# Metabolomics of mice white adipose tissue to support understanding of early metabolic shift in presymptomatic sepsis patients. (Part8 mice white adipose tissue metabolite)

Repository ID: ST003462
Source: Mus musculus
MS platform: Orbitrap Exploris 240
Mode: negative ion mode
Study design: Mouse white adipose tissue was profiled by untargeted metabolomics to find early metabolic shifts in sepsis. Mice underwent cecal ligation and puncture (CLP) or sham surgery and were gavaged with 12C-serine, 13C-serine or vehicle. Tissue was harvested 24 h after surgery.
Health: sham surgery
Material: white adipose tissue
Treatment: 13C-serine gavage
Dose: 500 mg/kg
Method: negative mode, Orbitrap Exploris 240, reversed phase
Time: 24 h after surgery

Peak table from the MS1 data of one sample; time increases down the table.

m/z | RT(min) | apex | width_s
443.083 | 8.58 | 5.6e4 | 7
349.836 | 8.59 | 2.0e5 | 60
541.824 | 8.59 | 5.3e4 | 68
458.001 | 8.60 | 1.1e5 | 5
447.973 | 8.60 | 9.0e4 | 3
190.934 | 8.60 | 8.2e4 | 13
525.808 | 8.60 | 7.5e4 | 21
353.849 | 8.60 | 6.2e4 | 55
162.893 | 8.60 | 5.4e4 | 59
203.886 | 8.61 | 2.5e5 | 56
157.899 | 8.61 | 2.1e5 | 57
482.790 | 8.61 | 1.4e5 | 76
220.896 | 8.61 | 9.7e4 | 60
180.906 | 8.61 | 7.5e4 | 38
233.155 | 8.61 | 6.4e4 | 3
214.867 | 8.63 | 1.1e5 | 41
688.752 | 8.63 | 7.1e4 | 61
210.867 | 8.63 | 6.3e4 | 60
303.913 | 8.64 | 1.3e5 | 57
123.878 | 8.65 | 8.9e4 | 48
439.888 | 8.65 | 5.6e4 | 13
233.861 | 8.66 | 8.3e4 | 52
534.805 | 8.67 | 1.9e5 | 57
143.935 | 8.67 | 1.6e5 | 58
219.863 | 8.67 | 1.5e5 | 51
102.934 | 8.67 | 8.6e4 | 9
310.931 | 8.67 | 8.2e4 | 64
533.774 | 8.67 | 8.2e4 | 74
548.798 | 8.67 | 5.4e4 | 60
250.884 | 8.67 | 5.4e4 | 64
586.817 | 8.67 | 5.4e4 | 52
302.912 | 8.67 | 5.1e4 | 19
207.837 | 8.68 | 2.8e5 | 49
289.934 | 8.68 | 2.0e5 | 56
420.841 | 8.68 | 1.0e5 | 67
219.951 | 8.68 | 8.6e4 | 20
145.923 | 8.68 | 8.2e4 | 5
237.873 | 8.68 | 5.1e4 | 38
313.239 | 8.69 | 2.3e5 | 3
458.161 | 8.69 | 9.4e4 | 3
448.132 | 8.69 | 6.5e4 | 3
235.858 | 8.69 | 6.0e4 | 40
524.849 | 8.70 | 1.1e5 | 64
536.805 | 8.70 | 6.6e4 | 55
213.873 | 8.71 | 8.6e4 | 27
238.875 | 8.72 | 3.0e5 | 56
126.881 | 8.72 | 2.0e5 | 67
242.944 | 8.72 | 1.8e5 | 72
190.934 | 8.72 | 5.9e4 | 6
191.860 | 8.72 | 5.4e4 | 56
388.874 | 8.74 | 1.4e5 | 66
212.882 | 8.74 | 5.5e4 | 47
240.872 | 8.75 | 1.2e5 | 46
340.854 | 8.75 | 1.1e5 | 79
223.901 | 8.75 | 8.6e4 | 12
592.837 | 8.75 | 7.5e4 | 13
384.935 | 8.75 | 5.3e4 | 11
388.155 | 8.78 | 1.3e5 | 3
92.920 | 8.78 | 9.0e4 | 16
527.275 | 8.79 | 2.0e5 | 5
403.953 | 8.79 | 1.9e5 | 8
549.202 | 8.79 | 1.5e5 | 6
255.929 | 8.79 | 1.4e5 | 8
647.132 | 8.79 | 1.3e5 | 4
761.198 | 8.79 | 1.1e5 | 6
570.211 | 8.79 | 9.8e4 | 5
677.238 | 8.79 | 9.7e4 | 5
126.905 | 8.79 | 5.5e4 | 9
579.218 | 8.80 | 3.7e5 | 5
547.205 | 8.80 | 3.4e5 | 6
539.174 | 8.80 | 2.9e5 | 4
538.166 | 8.80 | 2.7e5 | 6
203.087 | 8.80 | 2.0e5 | 4
188.942 | 8.80 | 1.9e5 | 7
627.225 | 8.80 | 1.9e5 | 5
609.251 | 8.80 | 1.8e5 | 5
624.216 | 8.80 | 1.7e5 | 6
715.201 | 8.80 | 1.6e5 | 5
435.082 | 8.80 | 1.5e5 | 3
833.540 | 8.80 | 1.4e5 | 3
945.522 | 8.80 | 1.4e5 | 3
751.512 | 8.80 | 1.3e5 | 3
694.214 | 8.80 | 1.3e5 | 5
113.989 | 8.80 | 1.2e5 | 10
556.201 | 8.80 | 1.0e5 | 5
389.077 | 8.80 | 1.0e5 | 3
755.180 | 8.80 | 8.6e4 | 5
727.150 | 8.80 | 7.8e4 | 5
564.196 | 8.80 | 7.6e4 | 4
569.306 | 8.80 | 7.5e4 | 4
629.219 | 8.80 | 6.7e4 | 4
187.097 | 8.80 | 6.4e4 | 7
456.305 | 8.81 | 4.1e5 | 4
496.284 | 8.81 | 3.8e5 | 3
537.176 | 8.81 | 3.7e5 | 5
737.498 | 8.81 | 3.0e5 | 3
913.586 | 8.81 | 2.9e5 | 4
265.148 | 8.81 | 2.9e5 | 4
523.289 | 8.81 | 2.7e5 | 4
822.612 | 8.81 | 2.5e5 | 3
709.467 | 8.81 | 2.5e5 | 3
620.222 | 8.81 | 2.4e5 | 4
598.239 | 8.81 | 2.4e5 | 3
560.184 | 8.81 | 1.9e5 | 5
703.166 | 8.81 | 1.7e5 | 5
557.197 | 8.81 | 1.6e5 | 4
544.260 | 8.81 | 1.5e5 | 3
494.228 | 8.81 | 1.5e5 | 3
157.931 | 8.81 | 1.4e5 | 7
509.205 | 8.81 | 1.3e5 | 3
793.136 | 8.81 | 1.3e5 | 6
509.235 | 8.81 | 1.2e5 | 4
562.181 | 8.81 | 1.1e5 | 4
229.937 | 8.81 | 1.1e5 | 8
495.267 | 8.81 | 1.1e5 | 3
518.309 | 8.81 | 1.0e5 | 3
146.966 | 8.81 | 9.9e4 | 44
93.957 | 8.81 | 9.9e4 | 3
102.934 | 8.81 | 9.8e4 | 7
203.074 | 8.81 | 9.5e4 | 6
300.920 | 8.81 | 9.4e4 | 8
737.147 | 8.81 | 9.1e4 | 4
102.828 | 8.81 | 9.0e4 | 3
944.518 | 8.81 | 8.5e4 | 3
574.145 | 8.81 | 8.3e4 | 5
501.318 | 8.81 | 8.0e4 | 3
666.226 | 8.81 | 7.5e4 | 3
551.197 | 8.81 | 7.4e4 | 3
530.205 | 8.81 | 7.3e4 | 3
572.147 | 8.81 | 7.2e4 | 5
574.225 | 8.81 | 6.4e4 | 4
186.934 | 8.81 | 6.2e4 | 7
189.940 | 8.81 | 5.5e4 | 7
340.203 | 8.81 | 5.4e4 | 9
141.936 | 8.81 | 5.3e4 | 7
501.202 | 8.82 | 2.8e5 | 4
110.976 | 8.82 | 2.6e5 | 4
687.194 | 8.82 | 1.7e5 | 3
565.239 | 8.82 | 1.7e5 | 5
647.206 | 8.82 | 1.5e5 | 5
469.264 | 8.82 | 1.3e5 | 5
555.239 | 8.82 | 1.2e5 | 3
561.232 | 8.82 | 1.2e5 | 5
293.178 | 8.82 | 1.1e5 | 4
692.204 | 8.82 | 1.1e5 | 6
442.166 | 8.82 | 1.0e5 | 5
554.196 | 8.82 | 1.0e5 | 3
392.907 | 8.82 | 1.0e5 | 9
217.953 | 8.82 | 9.8e4 | 10
555.196 | 8.82 | 9.7e4 | 4
726.151 | 8.82 | 9.2e4 | 5
615.194 | 8.82 | 8.8e4 | 5
935.512 | 8.82 | 8.6e4 | 4
669.161 | 8.82 | 8.6e4 | 4
593.274 | 8.82 | 7.8e4 | 3
353.200 | 8.82 | 7.6e4 | 4
455.313 | 8.82 | 7.3e4 | 4
248.922 | 8.82 | 6.8e4 | 8
693.211 | 8.83 | 3.1e5 | 5
721.487 | 8.83 | 3.0e5 | 3
725.149 | 8.83 | 2.2e5 | 5
615.268 | 8.83 | 2.1e5 | 6
455.188 | 8.83 | 1.1e5 | 5
683.255 | 8.83 | 6.9e4 | 5
548.196 | 8.84 | 2.6e5 | 3
559.177 | 8.84 | 1.6e5 | 7
376.891 | 8.84 | 1.3e5 | 7
393.250 | 8.84 | 1.2e5 | 2
92.920 | 8.84 | 1.2e5 | 60
561.174 | 8.84 | 8.2e4 | 6
446.162 | 8.86 | 1.5e5 | 3
569.206 | 8.86 | 1.5e5 | 3
436.132 | 8.86 | 1.5e5 | 3
384.161 | 8.86 | 1.5e5 | 3
445.149 | 8.86 | 8.1e4 | 3
171.947 | 8.86 | 5.2e4 | 16
394.152 | 8.87 | 1.4e5 | 4
133.906 | 8.87 | 1.4e5 | 2
377.162 | 8.87 | 1.1e5 | 3
219.950 | 8.87 | 8.0e4 | 11
223.901 | 8.89 | 9.4e4 | 6
600.008 | 8.93 | 1.3e5 | 3
279.164 | 8.93 | 1.2e5 | 3
519.997 | 8.93 | 7.8e4 | 3
544.998 | 8.94 | 2.1e5 | 4
530.025 | 8.94 | 1.6e5 | 3
518.041 | 8.94 | 1.1e5 | 3
525.986 | 8.94 | 1.0e5 | 3
511.962 | 8.94 | 9.9e4 | 3
513.960 | 8.94 | 8.2e4 | 3
396.146 | 8.95 | 1.0e5 | 11
457.099 | 8.96 | 1.3e5 | 6
219.845 | 8.96 | 5.7e4 | 59
379.156 | 8.97 | 2.7e5 | 7
447.144 | 8.97 | 1.2e5 | 6
223.901 | 8.97 | 1.1e5 | 8
661.062 | 8.97 | 7.8e4 | 5
593.074 | 8.97 | 6.9e4 | 6
515.131 | 8.97 | 5.8e4 | 10
525.087 | 8.99 | 9.4e4 | 6
102.934 | 8.99 | 7.1e4 | 13
190.933 | 9.00 | 6.0e4 | 13
219.951 | 9.03 | 8.8e4 | 10
293.179 | 9.03 | 5.8e4 | 13
536.300 | 9.05 | 3.3e5 | 3
410.098 | 9.05 | 9.0e4 | 3
400.069 | 9.05 | 6.3e4 | 5
421.078 | 9.05 | 5.2e4 | 3
408.101 | 9.06 | 2.4e5 | 3
418.130 | 9.06 | 1.7e5 | 3
398.072 | 9.06 | 1.1e5 | 3
438.178 | 9.06 | 7.5e4 | 3
482.138 | 9.07 | 1.2e5 | 5
489.175 | 9.07 | 7.2e4 | 3
421.188 | 9.07 | 5.9e4 | 3
738.022 | 9.07 | 5.8e4 | 5
480.140 | 9.07 | 5.6e4 | 3
459.138 | 9.08 | 2.5e5 | 5
495.115 | 9.08 | 2.4e5 | 4
514.148 | 9.08 | 1.4e5 | 5
550.125 | 9.08 | 7.9e4 | 3
383.221 | 9.08 | 7.6e4 | 4
434.137 | 9.08 | 6.1e4 | 5
593.099 | 9.08 | 5.5e4 | 3
455.188 | 9.10 | 5.6e4 | 9
443.332 | 9.14 | 3.4e5 | 4
532.220 | 9.14 | 1.9e5 | 4
542.249 | 9.14 | 1.7e5 | 3
522.192 | 9.14 | 1.0e5 | 3
524.188 | 9.14 | 5.8e4 | 3
555.226 | 9.14 | 5.2e4 | 3
102.933 | 9.16 | 7.0e4 | 5
489.214 | 9.19 | 1.7e5 | 4
506.204 | 9.19 | 1.5e5 | 3
462.878 | 9.19 | 1.1e5 | 33
557.202 | 9.19 | 1.0e5 | 3
567.157 | 9.19 | 6.6e4 | 3
178.904 | 9.19 | 5.2e4 | 7
185.845 | 9.21 | 1.5e5 | 85
406.122 | 9.21 | 5.9e4 | 7
172.894 | 9.21 | 5.7e4 | 45
514.893 | 9.21 | 5.1e4 | 21
373.204 | 9.26 | 1.3e5 | 3
223.901 | 9.26 | 9.9e4 | 10
480.103 | 9.26 | 9.8e4 | 4
102.934 | 9.26 | 7.4e4 | 6
470.074 | 9.26 | 6.4e4 | 3
431.107 | 9.26 | 5.8e4 | 3
701.960 | 9.26 | 5.5e4 | 3
472.071 | 9.26 | 5.2e4 | 3
408.101 | 9.27 | 3.7e5 | 3
709.991 | 9.27 | 2.0e5 | 4
421.079 | 9.27 | 1.7e5 | 4
418.130 | 9.27 | 9.5e4 | 4
699.961 | 9.27 | 9.3e4 | 4
520.162 | 9.27 | 8.4e4 | 4
510.133 | 9.27 | 7.8e4 | 5
434.049 | 9.27 | 7.1e4 | 4
402.066 | 9.27 | 7.0e4 | 3
423.075 | 9.27 | 6.2e4 | 3
564.061 | 9.27 | 5.4e4 | 3
619.290 | 9.30 | 3.3e5 | 4
250.145 | 9.30 | 8.1e4 | 3
371.292 | 9.32 | 7.2e4 | 3
219.951 | 9.34 | 7.9e4 | 14
102.934 | 9.37 | 6.6e4 | 8
362.941 | 9.37 | 5.6e4 | 37
586.316 | 9.38 | 7.7e4 | 3
223.901 | 9.40 | 1.2e5 | 10
494.192 | 9.41 | 7.2e4 | 9
794.084 | 9.41 | 6.1e4 | 12
529.306 | 9.42 | 3.2e5 | 4
361.166 | 9.42 | 8.7e4 | 4
429.154 | 9.42 | 6.4e4 | 3
493.198 | 9.42 | 6.2e4 | 9
482.166 | 9.44 | 2.3e5 | 8
133.907 | 9.44 | 1.5e5 | 36
502.224 | 9.44 | 9.3e4 | 9
505.172 | 9.44 | 7.7e4 | 7
378.157 | 9.44 | 6.8e4 | 4
512.118 | 9.44 | 5.7e4 | 3
241.914 | 9.44 | 5.4e4 | 15
471.115 | 9.45 | 1.4e5 | 6
539.102 | 9.45 | 1.0e5 | 7
675.078 | 9.45 | 8.9e4 | 8
393.172 | 9.46 | 3.0e5 | 7
562.316 | 9.46 | 2.5e5 | 4
461.159 | 9.46 | 1.3e5 | 7
219.950 | 9.46 | 9.7e4 | 9
607.090 | 9.46 | 5.9e4 | 9
492.195 | 9.47 | 1.9e5 | 10
410.162 | 9.47 | 1.1e5 | 8
666.060 | 9.48 | 5.5e4 | 5
573.332 | 9.49 | 2.0e5 | 4
102.934 | 9.49 | 9.3e4 | 6
231.871 | 9.52 | 5.1e4 | 66
102.934 | 9.53 | 1.0e5 | 6
617.358 | 9.54 | 1.2e5 | 4
591.988 | 9.54 | 6.8e4 | 5
606.303 | 9.58 | 7.0e4 | 4
661.384 | 9.59 | 7.8e4 | 4
610.810 | 9.60 | 6.0e4 | 31
134.895 | 9.61 | 9.5e4 | 4
200.859 | 9.61 | 9.4e4 | 3
705.411 | 9.62 | 5.6e4 | 3
102.934 | 9.63 | 8.3e4 | 4
380.922 | 9.63 | 5.6e4 | 20
224.909 | 9.63 | 5.1e4 | 185
199.887 | 9.65 | 5.8e4 | 101
102.934 | 9.70 | 7.4e4 | 3
102.934 | 9.81 | 8.0e4 | 7
219.951 | 9.85 | 9.4e4 | 7
538.316 | 9.89 | 8.3e4 | 4
102.934 | 9.89 | 7.0e4 | 5
223.901 | 9.93 | 1.6e5 | 66
219.951 | 9.94 | 1.1e5 | 5
612.331 | 9.97 | 2.1e5 | 4
596.010 | 9.98 | 2.9e5 | 3
619.017 | 9.98 | 6.4e4 | 3
102.934 | 10.00 | 8.0e4 | 14
219.950 | 10.02 | 1.2e5 | 7
147.947 | 10.02 | 5.3e4 | 71
151.884 | 10.03 | 8.1e4 | 14
656.318 | 10.03 | 5.3e4 | 4
564.331 | 10.04 | 3.0e5 | 4
407.188 | 10.04 | 1.6e5 | 6
128.878 | 10.04 | 1.5e5 | 97
475.175 | 10.04 | 5.4e4 | 8
328.099 | 10.05 | 2.8e5 | 4
341.076 | 10.05 | 7.9e4 | 3
485.131 | 10.05 | 6.7e4 | 5
327.831 | 10.05 | 5.6e4 | 96
390.099 | 10.06 | 6.4e4 | 3
380.069 | 10.06 | 5.4e4 | 3
191.932 | 10.14 | 5.7e4 | 10
102.933 | 10.19 | 7.4e4 | 8
219.951 | 10.20 | 9.4e4 | 14
238.858 | 10.22 | 5.1e4 | 89
564.331 | 10.24 | 1.2e5 | 5
219.950 | 10.29 | 8.1e4 | 6
102.934 | 10.31 | 7.1e4 | 8
588.331 | 10.33 | 5.9e4 | 4
200.859 | 10.34 | 9.0e4 | 3
241.914 | 10.34 | 6.0e4 | 18
462.878 | 10.36 | 8.7e4 | 83
206.855 | 10.36 | 5.7e4 | 114
219.950 | 10.44 | 9.6e4 | 10
147.947 | 10.44 | 5.6e4 | 30
295.882 | 10.44 | 5.6e4 | 93
425.258 | 10.46 | 3.4e5 | 5
102.934 | 10.48 | 8.0e4 | 9
339.807 | 10.49 | 6.8e4 | 58
756.740 | 10.49 | 5.1e4 | 14
102.934 | 10.57 | 8.1e4 | 5
469.284 | 10.60 | 1.8e5 | 5
219.951 | 10.61 | 9.8e4 | 14
127.942 | 10.61 | 5.5e4 | 13
133.907 | 10.62 | 1.8e5 | 212
458.862 | 10.62 | 5.1e4 | 176
426.104 | 10.65 | 7.6e4 | 5
436.132 | 10.66 | 8.7e4 | 7
102.934 | 10.66 | 8.7e4 | 12
513.311 | 10.73 | 1.2e5 | 5
321.211 | 10.80 | 8.5e4 | 5
219.951 | 10.82 | 9.6e4 | 12
557.337 | 10.85 | 8.5e4 | 5
219.950 | 10.86 | 9.2e4 | 10
102.933 | 10.86 | 6.9e4 | 6
175.961 | 10.88 | 5.1e4 | 14
294.869 | 10.89 | 5.2e4 | 199
478.777 | 10.92 | 5.5e4 | 121
102.934 | 10.94 | 7.9e4 | 5
672.780 | 10.97 | 5.2e4 | 20
102.934 | 10.98 | 7.1e4 | 4
462.878 | 10.99 | 8.3e4 | 24
219.951 | 11.00 | 1.2e5 | 47
384.874 | 11.03 | 5.3e4 | 103
738.767 | 11.04 | 5.2e4 | 255
102.933 | 11.07 | 8.3e4 | 7
634.334 | 11.09 | 5.3e4 | 5
223.901 | 11.11 | 1.3e5 | 59
241.914 | 11.11 | 5.3e4 | 7
102.934 | 11.12 | 9.5e4 | 10
498.785 | 11.28 | 5.4e4 | 28
102.934 | 11.30 | 7.9e4 | 6
233.930 | 11.31 | 1.9e5 | 178
102.934 | 11.47 | 8.5e4 | 3
212.921 | 11.47 | 5.6e4 | 47
102.934 | 11.52 | 8.1e4 | 7
462.878 | 11.56 | 7.9e4 | 16
223.901 | 11.60 | 1.3e5 | 24
566.347 | 11.60 | 6.5e4 | 6
670.029 | 11.75 | 8.7e4 | 6
680.058 | 11.76 | 1.5e5 | 5
102.934 | 11.81 | 6.8e4 | 7
219.951 | 11.85 | 1.2e5 | 12
102.934 | 11.90 | 8.7e4 | 6
393.894 | 11.92 | 5.5e4 | 41
219.951 | 11.95 | 1.1e5 | 12
212.921 | 11.96 | 5.6e4 | 49
